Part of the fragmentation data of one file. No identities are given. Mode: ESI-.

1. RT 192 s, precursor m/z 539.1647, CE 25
• [137.0355,999]

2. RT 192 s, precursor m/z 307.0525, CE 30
• [137.0355,999]
• [144.9454,31]

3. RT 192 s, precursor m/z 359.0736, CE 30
• [60.9922,109]
• [88.9871,999]
• [96.9592,839]
• [110.0352,122]
• [111.0190,47]
• [115.0024,30]
• [128.0341,26]
• [137.0344,25]
• [152.9164,27]
• [173.9167,24]
• [181.0356,21]
• [182.0561,21]
• [208.0355,43]
• [216.9088,138]
• [220.9427,75]
• [226.0460,45]
• [238.8778,47]
• [238.8906,71]
• [245.9745,26]
• [260.8732,106]
• [270.8279,21]
• [278.8354,62]
• [341.9263,37]

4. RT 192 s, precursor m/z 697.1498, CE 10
• [326.0879,33]
• [342.0838,20]
• [348.0703,999]
• [370.0781,36]
• [546.0854,25]
• [697.1481,233]

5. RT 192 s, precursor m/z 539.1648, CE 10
• [137.0355,999]
• [269.0780,769]
• [539.1626,265]

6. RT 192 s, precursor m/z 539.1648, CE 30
• [137.0355,999]

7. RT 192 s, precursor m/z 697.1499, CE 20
• [218.9891,49]
• [326.0883,20]
• [348.0702,999]
• [395.0217,21]
• [526.0786,43]
• [546.0850,132]
• [677.1418,104]
• [697.1469,29]

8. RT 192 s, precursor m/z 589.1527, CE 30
• [59.0122,68]
• [85.0278,80]
• [87.0072,99]
• [87.0435,73]
• [95.0123,35]
• [96.9587,214]
• [99.0071,43]
• [113.0230,359]
• [125.0227,37]
• [143.0337,233]
• [175.0235,144]
• [193.0337,83]
• [231.0495,34]
• [268.8320,77]
• [270.8276,165]
• [277.0553,49]
• [293.9122,43]
• [319.0661,999]
• [319.0877,37]
• [320.0697,86]
• [325.9031,69]
• [327.9173,37]
• [330.8409,166]
• [370.9528,82]
• [392.7757,48]
• [468.9213,42]
• [469.9468,72]
• [490.7315,30]

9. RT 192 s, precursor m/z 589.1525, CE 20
• [96.9587,28]
• [113.0230,38]
• [143.0335,25]
• [319.0661,999]
• [320.0695,83]
• [330.8407,21]

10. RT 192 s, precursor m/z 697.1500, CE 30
• [113.0243,29]
• [174.9994,27]
• [218.9892,298]
• [326.0674,22]
• [348.0704,999]
• [375.0154,51]
• [395.0211,36]
• [410.0679,68]
• [438.0626,44]
• [482.0894,24]
• [526.0789,136]
• [546.0852,32]
• [677.1424,102]

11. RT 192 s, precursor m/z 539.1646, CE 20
• [137.0355,999]
• [269.0781,78]

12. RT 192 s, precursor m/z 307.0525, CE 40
• [94.0297,31]
• [121.0328,24]
• [137.0355,999]
• [144.9454,63]
• [194.0584,28]
• [207.9731,30]

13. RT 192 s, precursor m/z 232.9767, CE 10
• [153.0193,150]
• [232.9763,999]

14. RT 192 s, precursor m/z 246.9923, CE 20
• [167.0350,999]
• [246.9922,185]

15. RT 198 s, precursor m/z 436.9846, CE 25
• [206.9969,999]

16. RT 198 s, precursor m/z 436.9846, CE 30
• [79.9572,34]
• [80.9651,32]
• [206.9969,999]

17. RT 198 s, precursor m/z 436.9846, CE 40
• [71.0501,62]
• [79.9572,223]
• [80.9651,168]
• [127.0400,134]
• [179.0019,79]
• [206.9969,999]

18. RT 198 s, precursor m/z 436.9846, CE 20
• [206.9969,999]

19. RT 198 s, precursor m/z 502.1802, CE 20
• [96.9589,42]
• [124.9903,27]
• [227.0781,267]
• [271.1045,754]
• [272.0883,25]
• [272.1071,20]
• [289.1149,41]
• [325.0786,109]
• [369.1048,685]
• [370.1083,28]
• [381.9190,42]
• [387.1155,999]
• [388.1188,49]
• [484.1682,125]
• [502.1791,513]

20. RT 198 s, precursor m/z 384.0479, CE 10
• [326.0884,48]
• [348.0704,804]
• [384.0473,999]

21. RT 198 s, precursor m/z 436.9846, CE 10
• [206.9969,999]
• [436.9833,138]

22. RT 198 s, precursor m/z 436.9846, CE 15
• [206.9969,999]

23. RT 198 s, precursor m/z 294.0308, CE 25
• [72.0089,23]
• [127.9665,201]
• [129.0556,32]
• [146.9611,24]
• [147.0451,128]
• [155.9615,25]
• [164.0717,675]
• [165.0416,189]
• [173.9721,999]
• [202.9750,26]
• [250.0756,40]
• [294.0298,439]

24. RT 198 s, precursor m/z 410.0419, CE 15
• [196.9769,44]
• [258.9775,36]
• [364.0354,999]
• [410.0411,322]

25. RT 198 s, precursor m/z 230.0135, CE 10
• [150.0560,34]
• [230.0130,999]

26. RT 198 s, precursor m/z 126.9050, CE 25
• [126.0311,7]
• [126.9049,999]

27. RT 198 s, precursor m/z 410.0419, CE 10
• [196.9769,27]
• [258.9774,48]
• [364.0353,525]
• [410.0409,999]

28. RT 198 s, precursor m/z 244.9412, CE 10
• [96.9597,739]
• [124.9910,498]
• [187.8418,24]
• [227.9947,212]
• [228.0513,62]
• [244.9407,999]

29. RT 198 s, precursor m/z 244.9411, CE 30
• [96.9595,967]
• [102.9465,29]
• [124.9908,545]
• [149.9861,28]
• [164.8949,41]
• [179.8821,50]
• [180.8822,35]
• [184.0046,39]
• [187.8419,20]
• [199.9995,110]
• [202.0152,196]
• [206.0125,68]
• [227.9945,999]

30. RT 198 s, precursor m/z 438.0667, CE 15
• [88.9879,160]
• [326.0885,57]
• [348.0704,999]
• [438.0657,219]

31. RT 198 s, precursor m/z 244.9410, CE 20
• [96.9595,999]
• [124.9908,690]
• [140.0170,28]
• [164.8950,31]
• [179.8822,31]
• [180.8819,20]
• [187.8417,31]
• [200.0560,20]
• [202.0153,47]
• [227.9945,939]
• [244.9405,55]

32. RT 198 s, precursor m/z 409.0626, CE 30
• [60.9921,98]
• [87.0077,37]
• [88.9870,999]
• [96.9591,147]
• [113.0233,46]
• [143.0337,26]
• [148.9088,59]
• [176.9038,25]
• [232.8736,228]
• [234.8687,51]
• [250.8842,47]
• [264.9201,49]
• [264.9937,27]
• [288.9581,45]
• [292.9279,97]
• [310.9389,30]
• [319.0667,47]
• [372.9861,29]

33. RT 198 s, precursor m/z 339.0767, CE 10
• [197.0680,15]
• [270.9771,5]
• [292.9449,7]
• [339.0758,999]

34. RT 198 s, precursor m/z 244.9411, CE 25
• [96.9595,784]
• [124.9908,516]
• [140.0170,20]
• [164.8950,31]
• [179.8822,32]
• [180.8820,23]
• [187.8417,28]
• [199.9995,31]
• [202.0152,105]
• [206.0126,33]
• [227.9945,999]

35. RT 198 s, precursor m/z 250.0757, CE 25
• [58.9955,999]
• [73.0112,149]
• [84.0449,116]
• [85.0289,25]
• [96.9595,72]
• [116.0170,98]
• [121.0323,509]
• [122.0355,21]
• [124.9908,45]
• [129.0188,22]
• [152.9171,136]
• [168.8895,236]
• [169.8896,112]
• [170.8904,642]
• [185.8924,45]
• [232.8740,713]

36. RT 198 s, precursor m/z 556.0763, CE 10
• [206.9969,605]
• [326.0884,459]
• [556.0744,999]

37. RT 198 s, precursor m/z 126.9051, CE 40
• [55.0301,6]
• [126.9049,999]

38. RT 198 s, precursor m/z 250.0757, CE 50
• [57.0339,27]
• [58.9954,999]
• [73.0111,202]
• [79.9566,26]
• [84.0449,83]
• [90.9329,82]
• [96.9595,250]
• [103.9196,41]
• [104.9274,120]
• [105.9279,25]
• [116.0169,22]
• [124.9905,25]
• [152.9170,683]
• [168.8894,156]
• [169.8895,67]
• [170.8902,551]
• [185.8922,109]
• [187.8878,75]
• [232.8735,23]

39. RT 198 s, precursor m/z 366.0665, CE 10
• [320.0438,28]
• [366.0656,999]

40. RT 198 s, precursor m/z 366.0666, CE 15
• [320.0438,35]
• [322.1022,6]
• [366.0656,999]

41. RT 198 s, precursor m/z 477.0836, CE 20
• [206.9968,999]
• [410.0408,21]

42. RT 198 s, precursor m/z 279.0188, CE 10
• [155.0018,6]
• [199.0612,36]
• [279.0181,999]

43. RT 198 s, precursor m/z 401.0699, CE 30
• [96.9591,153]
• [124.0064,42]
• [124.9904,999]
• [320.7757,27]

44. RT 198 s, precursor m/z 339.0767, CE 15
• [75.0087,11]
• [113.0243,16]
• [175.0247,6]
• [197.0680,20]
• [270.9902,9]
• [296.1731,10]
• [305.1258,5]
• [322.1524,20]
• [339.0757,999]

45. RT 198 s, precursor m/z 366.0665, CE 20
• [80.9650,6]
• [96.9598,5]
• [286.1086,19]
• [320.0438,17]
• [322.1024,8]
• [366.0656,999]

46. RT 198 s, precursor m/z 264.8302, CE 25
• [57.9751,47]
• [152.8946,22]
• [152.9171,41]
• [206.8542,999]
• [207.8546,38]

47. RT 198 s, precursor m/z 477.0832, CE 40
• [71.0501,38]
• [79.9571,133]
• [80.9650,107]
• [127.0399,72]
• [179.0018,56]
• [206.9968,999]
• [364.0353,45]

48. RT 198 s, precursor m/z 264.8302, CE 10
• [196.8848,26]
• [206.8544,999]
• [207.8548,38]
• [246.9230,25]
• [264.8298,498]

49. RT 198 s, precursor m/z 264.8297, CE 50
• [57.9750,999]
• [96.9595,89]
• [152.8945,37]
• [152.9170,101]
• [184.8748,23]
• [185.8926,23]
• [206.8542,97]
• [222.0018,37]

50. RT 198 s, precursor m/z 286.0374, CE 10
• [156.9939,36]
• [286.0369,999]

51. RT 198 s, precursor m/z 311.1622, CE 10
• [112.9853,11]
• [165.0413,14]
• [174.9561,8]
• [202.9658,9]
• [243.1351,17]
• [250.0136,13]
• [264.9669,11]
• [264.9993,17]
• [265.9972,18]
• [266.9284,9]
• [267.0153,6]
• [283.0103,5]
• [311.1613,999]

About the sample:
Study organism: Homo sapiens
Study: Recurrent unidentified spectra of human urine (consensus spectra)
